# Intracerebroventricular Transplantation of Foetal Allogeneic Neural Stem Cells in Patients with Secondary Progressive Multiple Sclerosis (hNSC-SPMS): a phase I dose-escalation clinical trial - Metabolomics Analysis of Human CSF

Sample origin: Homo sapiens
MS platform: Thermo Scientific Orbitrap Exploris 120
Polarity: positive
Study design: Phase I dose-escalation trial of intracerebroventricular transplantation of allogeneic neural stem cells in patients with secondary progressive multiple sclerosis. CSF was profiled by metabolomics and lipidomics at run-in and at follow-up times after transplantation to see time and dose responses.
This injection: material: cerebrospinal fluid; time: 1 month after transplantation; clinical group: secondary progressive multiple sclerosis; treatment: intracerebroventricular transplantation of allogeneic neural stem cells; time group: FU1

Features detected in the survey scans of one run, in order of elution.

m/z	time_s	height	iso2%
903.3761	109	1.5e5	-
139.0867	109	1.5e5	-
891.5803	109	6.4e5	-
892.7138	109	1.9e5	-
110.5219	109	1.6e5	-
956.4069	109	1.4e5	-
893.8458	109	6.9e4	-
837.9171	109	6.3e4	-
451.2517	110	6.9e5	-
402.2699	110	5.3e5	-
196.0849	110	6.1e5	-
114.0915	110	4.1e5	-
837.8570	110	6.8e4	-
164.1434	110	6.1e4	-
110.5217	110	3.1e5	-
459.2567	110	2.7e5	-
253.1410	110	1.4e5	-
170.4693	110	6.0e4	-
95.0606	110	5.4e5	-
163.0390	110	4.5e5	-
215.1253	110	4.3e5	-
211.1305	110	4.1e5	-
171.1380	110	3.1e5	-
100.0759	110	2.7e5	-
102.0552	110	1.9e5	-
184.1121	110	1.9e5	-
192.9763	110	1.9e5	-
121.0649	110	1.8e5	-
181.0720	110	1.7e5	-
189.1486	110	1.7e5	-
829.8229	110	1.6e5	-
115.9643	110	1.5e5	-
158.1176	110	1.4e5	-
239.1755	110	1.3e5	-
151.9497	110	1.3e5	-
128.0707	110	1.2e5	-
158.0029	110	1.2e5	-
84.0809	110	1.1e5	-
157.9885	110	1.0e5	-
737.6200	110	9.9e4	-
223.0939	110	9.1e4	-
155.0703	110	7.2e4	-
147.0309	110	6.8e4	-
129.0548	110	6.3e4	-
561.1280	110	6.0e4	-
102.0341	111	3.6e5	-
94.0452	111	3.0e5	-
115.0755	111	1.5e5	-
90.0084	111	1.4e5	-
283.1877	111	1.2e5	-
152.0473	111	9.0e4	-
124.0395	111	7.8e4	-
115.0391	111	6.8e4	-
156.1019	111	5.8e5	-
111.5193	111	3.8e5	-
127.0391	111	2.9e5	-
269.1722	111	2.9e5	-
99.0139	111	2.9e5	-
149.9528	111	2.1e5	-
169.0839	111	1.9e5	-
255.1565	111	1.3e5	-
114.0552	111	8.7e4	-
169.0859	111	8.6e4	-
143.0340	111	7.5e4	-
369.3516	111	4.6e4	-
213.1418	111	7.3e5	-
329.1596	111	6.7e5	-
641.3724	111	5.7e5	-
145.0495	111	4.6e5	-
385.2197	111	4.6e5	-
363.2379	111	4.0e5	-
190.9794	111	3.0e5	-
237.1573	111	1.3e5	-
267.1201	111	1.0e5	-
269.1383	111	9.5e4	-
185.0808	111	9.5e4	-
281.2475	111	7.9e4	-
267.1955	111	7.4e4	-
153.9485	111	7.2e4	-
239.2369	111	5.5e4	-
636.4170	111	5.9e5	-
448.2906	111	1.5e5	-
256.2635	111	1.4e5	-
194.9751	111	1.3e5	-
295.1152	111	7.9e4	-
175.0899	111	5.2e4	-
345.2272	112	2.0e5	-
144.0656	112	1.6e5	-
112.5195	112	9.3e4	-
187.0965	112	6.0e4	-
257.1681	112	1.9e5	-
545.3535	112	5.6e5	-
301.1159	112	4.4e5	-
457.3009	112	3.6e5	-
113.0169	112	1.2e5	-
110.0602	112	1.1e5	-
126.0551	112	9.8e4	-
283.1150	112	6.1e4	-
694.4587	113	5.9e5	-
358.7237	113	5.5e5	-
378.2591	113	4.1e5	-
589.3797	113	4.1e5	-
350.2105	113	4.0e5	-
369.7460	113	3.0e5	-
321.1310	113	2.9e5	-
299.1490	113	1.1e5	-
862.7280	113	1.0e5	-
111.0393	113	7.9e4	-
493.2621	113	7.6e4	-
199.1805	113	7.1e4	-
95.5018	113	6.3e4	-
117.9597	113	5.6e4	-
157.0859	113	4.7e4	-
380.7369	113	7.0e5	-
149.1172	113	7.0e5	-
402.7500	113	5.7e5	-
383.2146	113	5.2e5	-
424.7631	113	4.7e5	-
361.2015	113	4.5e5	-
339.2195	113	3.7e5	-
699.4142	113	3.6e5	-
372.2236	113	3.5e5	-
468.7894	113	1.9e5	-
93.5040	113	1.8e5	-
103.5078	113	1.2e5	-
114.0664	113	1.2e5	-
209.1285	113	1.2e5	-
104.5072	113	8.9e4	-
209.1146	113	7.5e4	-
143.1067	113	7.2e4	-
155.9931	113	7.0e4	-
158.9861	113	6.6e4	-
285.2424	113	5.9e4	-
344.2148	113	5.3e4	-
126.9721	113	5.3e4	-
173.0301	113	5.0e4	-
341.1572	113	4.7e5	-
119.0857	113	3.1e5	-
441.2461	113	3.0e5	-
131.9744	113	2.4e5	-
194.1151	113	2.2e5	-
197.1285	113	1.9e5	-
90.0083	113	1.6e5	-
94.5024	113	1.1e5	-
766.9806	113	9.8e4	-
167.9985	113	7.2e4	-
178.9907	113	6.8e4	-
171.9847	113	6.7e4	-
155.1066	113	6.5e4	-
668.1775	113	6.3e4	-
241.1799	113	6.1e4	-
112.9670	113	5.2e4	-
767.0921	113	5.1e4	-
112.5279	113	1.1e5	-
115.0157	113	1.1e5	-
112.5197	113	7.1e4	-
862.6015	113	6.7e4	-
111.9685	113	6.2e4	-
153.0910	113	5.0e4	-
215.1253	114	5.6e5	-
99.0138	114	3.8e5	-
357.1521	114	1.3e5	-
281.1721	114	9.6e4	-
303.0584	114	8.8e4	-
155.0703	114	5.3e4	-
493.2986	114	4.0e5	-
273.1672	114	3.4e5	-
97.5145	114	3.1e5	-
764.2015	114	9.3e4	-
265.1046	114	8.9e4	-
251.1854	114	8.6e4	-
217.1799	114	5.1e4	-
179.1067	114	5.0e4	-
537.3249	114	7.4e5	-
368.2093	114	7.0e5	-
532.3696	114	7.0e5	-
390.2225	114	6.7e5	-
407.2801	114	6.1e5	-
708.4746	114	6.0e5	-
412.2356	114	5.7e5	-
429.2932	114	5.6e5	-
453.7842	114	5.6e5	-
357.2183	114	5.3e5	-
365.7316	114	5.3e5	-
376.7537	114	5.1e5	-
713.4301	114	5.0e5	-
368.2404	114	4.9e5	-
451.3064	114	4.8e5	-
385.2670	114	4.6e5	-
390.2536	114	4.5e5	-
379.2314	114	4.1e5	-
346.1962	114	4.0e5	-
398.7668	114	3.8e5	-
475.7972	114	3.8e5	-
420.7801	114	3.7e5	-
401.2446	114	3.7e5	-
434.2486	114	3.6e5	-
603.3956	114	3.5e5	-
456.2619	114	3.5e5	-
559.1317	114	3.5e5	-
